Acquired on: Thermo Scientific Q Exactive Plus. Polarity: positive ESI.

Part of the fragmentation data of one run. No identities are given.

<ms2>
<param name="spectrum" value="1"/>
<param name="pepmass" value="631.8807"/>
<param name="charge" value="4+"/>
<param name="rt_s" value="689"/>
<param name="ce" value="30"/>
<mz>175.096 176.075 177.112 193.050 194.053 199.125 221.139 229.652 237.076 238.079 243.152 251.665 265.165 281.102 325.128 369.155 627.626 627.876 628.126 631.883 758.142 836.831</mz>
<relInt>4 4 32 69 7 11 17 5 100 12 6 5 4 16 8 5 8 13 8 6 7 4</relInt>
</ms2>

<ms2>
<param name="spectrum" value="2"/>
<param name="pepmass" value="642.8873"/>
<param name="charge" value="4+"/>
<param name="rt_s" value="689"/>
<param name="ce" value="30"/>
<mz>177.112 193.050 194.053 199.125 221.139 229.652 237.076 238.079 243.151 251.665 265.164 281.102 283.175 325.128 369.155 638.633 638.882 639.132 642.890 772.484 772.815 792.808</mz>
<relInt>34 75 7 10 18 6 100 13 5 6 4 18 4 11 7 11 21 10 7 4 6 4</relInt>
</ms2>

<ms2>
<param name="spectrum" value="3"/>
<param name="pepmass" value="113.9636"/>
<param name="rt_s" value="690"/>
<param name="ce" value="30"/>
<mz>67.137 67.799 69.359 97.421 97.428 104.805</mz>
<relInt>12 100 10 24 23 12</relInt>
</ms2>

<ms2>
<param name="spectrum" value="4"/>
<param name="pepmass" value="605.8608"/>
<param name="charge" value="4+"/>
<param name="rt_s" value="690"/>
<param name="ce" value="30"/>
<mz>168.107 175.096 176.075 177.112 193.050 194.053 198.089 199.125 221.139 221.640 229.652 237.076 238.079 243.151 251.664 265.165 281.102 282.105 283.175 325.129 369.153 413.181</mz>
<relInt>7 7 11 75 80 9 6 20 40 6 9 100 17 13 9 10 35 6 7 21 13 6</relInt>
</ms2>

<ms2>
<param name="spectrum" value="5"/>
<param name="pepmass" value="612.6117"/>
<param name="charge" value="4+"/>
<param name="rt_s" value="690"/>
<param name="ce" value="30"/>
<mz>168.107 175.097 176.075 177.112 193.049 194.053 198.089 199.125 207.639 219.123 221.139 229.652 237.076 238.080 243.152 251.666 265.164 273.679 281.102 325.129 369.155 413.181</mz>
<relInt>7 8 7 46 67 7 6 16 5 4 26 6 100 11 8 5 7 5 20 13 7 5</relInt>
</ms2>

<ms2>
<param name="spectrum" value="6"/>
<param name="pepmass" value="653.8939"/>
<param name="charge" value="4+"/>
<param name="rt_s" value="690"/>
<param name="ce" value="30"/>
<mz>193.050 194.053 199.125 221.138 229.652 237.076 238.079 243.151 251.665 265.164 281.102 283.175 325.128 369.155 649.640 649.889 650.138 650.388 653.895 787.160 787.492 792.806</mz>
<relInt>70 7 9 18 5 100 11 7 5 4 16 4 9 6 9 19 11 4 8 5 8 4</relInt>
</ms2>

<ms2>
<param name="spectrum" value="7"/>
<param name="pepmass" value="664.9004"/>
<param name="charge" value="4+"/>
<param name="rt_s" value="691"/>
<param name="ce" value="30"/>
<mz>193.049 194.053 199.125 221.138 229.652 237.076 238.079 243.151 251.664 281.102 325.128 369.155 413.181 479.763 660.645 660.895 661.145 661.395 664.904 801.833 802.167 807.478</mz>
<relInt>63 6 10 17 6 100 13 6 4 20 12 7 4 4 15 21 11 7 11 6 7 5</relInt>
</ms2>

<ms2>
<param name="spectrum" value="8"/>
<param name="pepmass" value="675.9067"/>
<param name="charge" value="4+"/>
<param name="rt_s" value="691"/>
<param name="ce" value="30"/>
<mz>193.050 194.053 199.125 221.139 229.652 237.076 238.079 243.152 251.665 281.102 283.174 325.129 369.155 671.652 671.902 672.151 672.402 675.909 816.513 816.842 822.155 836.832</mz>
<relInt>61 6 8 17 5 100 13 7 5 19 4 10 6 14 25 14 7 12 4 7 5 4</relInt>
</ms2>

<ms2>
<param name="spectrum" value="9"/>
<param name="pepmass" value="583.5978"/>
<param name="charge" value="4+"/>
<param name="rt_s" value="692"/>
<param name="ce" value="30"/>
<mz>168.107 175.096 176.075 177.112 193.050 194.054 198.089 199.125 207.639 220.102 221.139 229.652 237.076 238.079 243.151 251.665 265.166 281.102 283.174 325.128 369.154 413.179</mz>
<relInt>12 11 21 81 100 10 12 25 8 8 38 14 72 9 17 9 11 41 11 37 21 10</relInt>
</ms2>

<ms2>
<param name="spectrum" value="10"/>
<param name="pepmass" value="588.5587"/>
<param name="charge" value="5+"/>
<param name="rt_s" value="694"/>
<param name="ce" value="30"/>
<mz>221.138 229.652 237.076 238.079 243.151 251.665 265.165 273.678 281.102 283.175 325.128 327.201 353.216 355.264 369.155 373.274 413.180 581.748 585.156 730.938 731.189 731.442</mz>
<relInt>30 5 100 11 11 6 9 5 35 7 24 6 5 19 16 13 9 6 7 5 8 5</relInt>
</ms2>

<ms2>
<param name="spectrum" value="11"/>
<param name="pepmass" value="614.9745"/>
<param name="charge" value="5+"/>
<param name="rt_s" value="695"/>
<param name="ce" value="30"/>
<mz>221.139 229.652 237.076 238.079 243.152 251.665 265.165 281.102 283.176 325.129 369.155 413.181 607.963 608.169 608.372 611.370 611.570 611.771 611.973 614.974 764.217 764.461</mz>
<relInt>36 7 100 15 11 8 11 37 7 24 14 8 6 8 6 9 17 13 6 5 8 8</relInt>
</ms2>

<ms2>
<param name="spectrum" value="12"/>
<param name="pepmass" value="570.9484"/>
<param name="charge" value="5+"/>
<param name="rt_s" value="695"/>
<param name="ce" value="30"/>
<mz>198.089 199.125 220.102 221.139 221.640 229.652 237.076 238.080 243.152 251.665 263.091 265.164 281.102 282.105 283.176 309.191 325.129 326.132 355.265 369.155 413.181 457.208</mz>
<relInt>20 33 9 54 7 9 100 12 20 7 8 10 62 10 10 7 42 7 12 30 14 8</relInt>
</ms2>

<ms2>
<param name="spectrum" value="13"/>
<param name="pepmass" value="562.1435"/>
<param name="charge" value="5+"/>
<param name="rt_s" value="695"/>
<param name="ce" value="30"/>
<mz>193.050 194.053 198.089 199.125 220.102 221.139 229.652 237.076 238.079 243.151 265.165 281.102 282.105 283.176 309.190 325.128 326.131 327.202 353.216 369.154 413.181 457.209</mz>
<relInt>100 11 21 32 12 62 13 97 14 20 15 78 12 12 12 56 10 11 9 38 21 9</relInt>
</ms2>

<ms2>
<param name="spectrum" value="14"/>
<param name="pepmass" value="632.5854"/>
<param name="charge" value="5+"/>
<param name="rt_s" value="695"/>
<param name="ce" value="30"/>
<mz>221.139 229.652 237.076 238.080 243.152 251.665 263.092 265.165 273.678 281.102 282.106 283.175 309.191 325.128 353.217 369.155 413.182 625.779 628.980 629.182 629.383 629.583</mz>
<relInt>42 8 100 13 14 7 6 10 6 46 6 8 6 31 7 19 10 8 10 19 13 8</relInt>
</ms2>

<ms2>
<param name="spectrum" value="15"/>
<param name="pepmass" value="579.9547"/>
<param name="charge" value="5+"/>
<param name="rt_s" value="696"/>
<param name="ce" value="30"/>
<mz>199.125 199.627 220.102 221.139 221.640 229.652 237.076 238.079 243.152 251.664 265.165 281.102 282.106 283.175 309.191 325.129 327.201 369.154 385.092 413.180 572.947 576.347</mz>
<relInt>33 6 7 44 6 6 100 13 16 7 11 45 7 10 6 34 6 19 11 11 6 7</relInt>
</ms2>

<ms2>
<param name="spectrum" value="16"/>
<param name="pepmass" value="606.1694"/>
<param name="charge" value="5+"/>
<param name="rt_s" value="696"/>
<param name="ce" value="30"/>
<mz>220.102 221.139 221.640 229.652 237.076 238.080 243.152 251.665 265.165 281.102 282.106 283.175 301.155 325.129 327.201 369.155 413.180 599.160 599.361 599.559 602.764 602.965</mz>
<relInt>7 49 8 7 100 11 16 7 9 59 9 10 11 42 8 23 13 7 10 7 13 10</relInt>
</ms2>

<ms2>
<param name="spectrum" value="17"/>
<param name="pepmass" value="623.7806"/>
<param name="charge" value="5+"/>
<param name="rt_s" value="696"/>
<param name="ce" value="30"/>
<mz>221.139 221.640 229.652 237.076 238.079 243.151 251.665 263.092 265.165 281.102 282.106 283.175 307.118 309.191 325.128 327.201 369.155 413.181 616.969 617.173 620.374 620.576</mz>
<relInt>44 6 8 100 12 16 8 6 12 49 6 10 7 6 32 8 21 11 9 6 16 17</relInt>
</ms2>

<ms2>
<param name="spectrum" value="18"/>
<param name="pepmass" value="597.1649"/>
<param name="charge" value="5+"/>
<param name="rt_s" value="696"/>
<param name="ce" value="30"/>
<mz>221.139 221.640 229.652 237.076 238.080 243.152 251.665 265.165 281.102 282.105 283.175 309.190 325.129 353.218 369.155 385.093 386.095 413.181 429.119 430.122 562.200 580.212</mz>
<relInt>38 7 6 100 17 15 7 13 40 6 8 5 25 5 16 5 14 10 6 16 7 7</relInt>
</ms2>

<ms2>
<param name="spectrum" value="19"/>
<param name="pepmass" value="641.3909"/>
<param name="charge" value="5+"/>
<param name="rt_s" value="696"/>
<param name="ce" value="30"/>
<mz>221.139 221.640 229.652 237.076 238.079 243.152 251.665 265.164 281.102 282.106 283.175 309.191 325.129 327.201 353.218 369.155 413.180 637.797 637.984 638.185 638.387 641.391</mz>
<relInt>37 6 6 100 15 13 7 9 40 6 8 6 28 6 5 15 7 5 13 9 7 10</relInt>
</ms2>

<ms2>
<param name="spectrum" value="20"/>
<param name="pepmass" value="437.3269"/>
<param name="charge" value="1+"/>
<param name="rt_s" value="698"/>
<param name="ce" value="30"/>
<mz>81.070 89.060 95.086 105.070 107.085 109.101 110.036 113.096 119.085 121.101 135.117 145.101 147.117 159.117 213.164 231.175 347.273 365.284 383.294 401.305 419.317 437.329</mz>
<relInt>21 20 67 17 20 19 28 29 17 15 15 20 17 16 44 18 28 90 96 100 31 51</relInt>
</ms2>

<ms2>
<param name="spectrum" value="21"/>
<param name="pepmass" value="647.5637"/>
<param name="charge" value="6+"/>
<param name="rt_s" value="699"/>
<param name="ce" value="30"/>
<mz>273.678 281.102 282.106 283.176 307.118 309.191 323.113 325.129 326.132 327.202 353.217 369.155 370.158 371.228 397.244 413.182 457.205 459.281 503.306 644.728 644.893 679.414</mz>
<relInt>11 100 15 21 11 13 9 69 12 14 14 44 8 9 11 21 10 7 7 14 8 7</relInt>
</ms2>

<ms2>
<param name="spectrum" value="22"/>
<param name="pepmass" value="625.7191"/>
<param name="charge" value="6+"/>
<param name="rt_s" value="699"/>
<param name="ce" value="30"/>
<mz>263.092 265.165 281.102 282.106 283.175 307.119 309.192 323.113 325.129 326.133 327.201 339.268 353.218 369.155 370.159 397.244 413.181 414.301 432.312 450.322 457.208 620.026</mz>
<relInt>11 31 100 16 17 10 15 9 71 11 16 13 11 44 9 8 22 68 32 8 8 11</relInt>
</ms2>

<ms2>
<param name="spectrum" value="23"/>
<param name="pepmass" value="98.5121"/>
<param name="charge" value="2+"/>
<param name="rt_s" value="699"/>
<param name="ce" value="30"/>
<mz>55.055 57.935 65.075 67.799 71.050 72.937 74.451 79.054 81.070 87.004 88.004 90.948 96.010 98.512 113.964 131.974 135.165 154.991</mz>
<relInt>12 32 7 55 11 23 8 38 100 31 9 14 7 8 28 15 9 7</relInt>
</ms2>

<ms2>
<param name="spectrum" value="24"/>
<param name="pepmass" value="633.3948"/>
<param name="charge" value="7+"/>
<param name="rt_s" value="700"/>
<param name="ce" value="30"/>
<mz>307.118 309.191 323.113 325.129 326.133 327.202 353.217 367.140 369.155 370.158 371.228 397.243 413.181 415.255 457.205 459.279 503.306 547.334 635.388 679.413 767.465 872.547</mz>
<relInt>18 28 10 100 18 25 22 9 54 10 15 15 31 12 14 12 11 12 9 11 9 9</relInt>
</ms2>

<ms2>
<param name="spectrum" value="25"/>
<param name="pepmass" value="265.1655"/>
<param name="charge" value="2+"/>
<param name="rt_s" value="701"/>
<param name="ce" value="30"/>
<mz>56.974 58.042 73.029 89.060 101.766 125.507 126.234 133.086 135.545 161.727 175.130 187.825 241.595 255.814 263.236 325.920 330.329 424.298 429.257</mz>
<relInt>30 34 85 100 31 35 37 46 34 33 32 37 35 41 34 34 32 45 33</relInt>
</ms2>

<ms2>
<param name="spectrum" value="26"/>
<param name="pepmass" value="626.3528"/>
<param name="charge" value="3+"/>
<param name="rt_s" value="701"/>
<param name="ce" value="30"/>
<mz>131.070 133.086 146.094 149.023 155.099 168.107 175.096 176.075 177.112 193.049 198.089 199.125 221.139 237.076 243.152 265.165 281.102 283.176 325.128 369.155 414.301 432.312</mz>
<relInt>10 100 16 23 10 10 7 12 65 29 10 20 30 22 12 8 24 7 16 10 21 10</relInt>
</ms2>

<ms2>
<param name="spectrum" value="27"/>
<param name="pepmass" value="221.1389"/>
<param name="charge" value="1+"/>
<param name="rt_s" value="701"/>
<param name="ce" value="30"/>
<mz>51.895 57.070 58.066 62.957 67.055 73.029 85.993 89.060 105.070 107.086 111.080 112.930 119.085 121.064 137.096 144.979 151.193 161.132 165.090 175.148 193.159 203.143</mz>
<relInt>49 81 84 49 53 82 48 86 61 91 91 52 58 59 78 62 54 95 58 69 70 100</relInt>
</ms2>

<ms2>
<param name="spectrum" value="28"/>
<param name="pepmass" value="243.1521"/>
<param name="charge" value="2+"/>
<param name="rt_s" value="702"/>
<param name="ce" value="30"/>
<mz>55.720 55.730 64.683 67.774 68.948 68.951 70.583 71.663 80.152 97.424 102.092 111.638 144.111 215.910</mz>
<relInt>42 41 39 51 100 40 49 45 47 96 63 40 55 53</relInt>
</ms2>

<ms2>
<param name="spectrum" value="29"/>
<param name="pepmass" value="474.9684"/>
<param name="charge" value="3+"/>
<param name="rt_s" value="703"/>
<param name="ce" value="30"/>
<mz>102.068 110.036 119.086 121.065 124.081 133.086 146.094 149.023 155.099 163.039 165.091 177.112 193.049 199.126 207.065 221.138 237.076 243.150 281.102 325.128 369.155 771.337</mz>
<relInt>13 100 10 70 14 98 12 23 12 11 32 60 47 16 32 15 36 12 19 15 12 10</relInt>
</ms2>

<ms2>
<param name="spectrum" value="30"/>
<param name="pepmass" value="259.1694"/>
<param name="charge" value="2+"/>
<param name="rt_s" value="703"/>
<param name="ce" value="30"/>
<mz>55.055 57.070 60.081 69.070 71.086 81.070 85.029 86.990 87.026 88.039 95.086 105.000 109.101 127.021 144.102 144.567 162.112 272.186 430.295 433.236 447.253 461.265</mz>
<relInt>14 49 19 26 21 13 100 13 18 43 16 8 8 13 11 19 24 8 7 7 9 15</relInt>
</ms2>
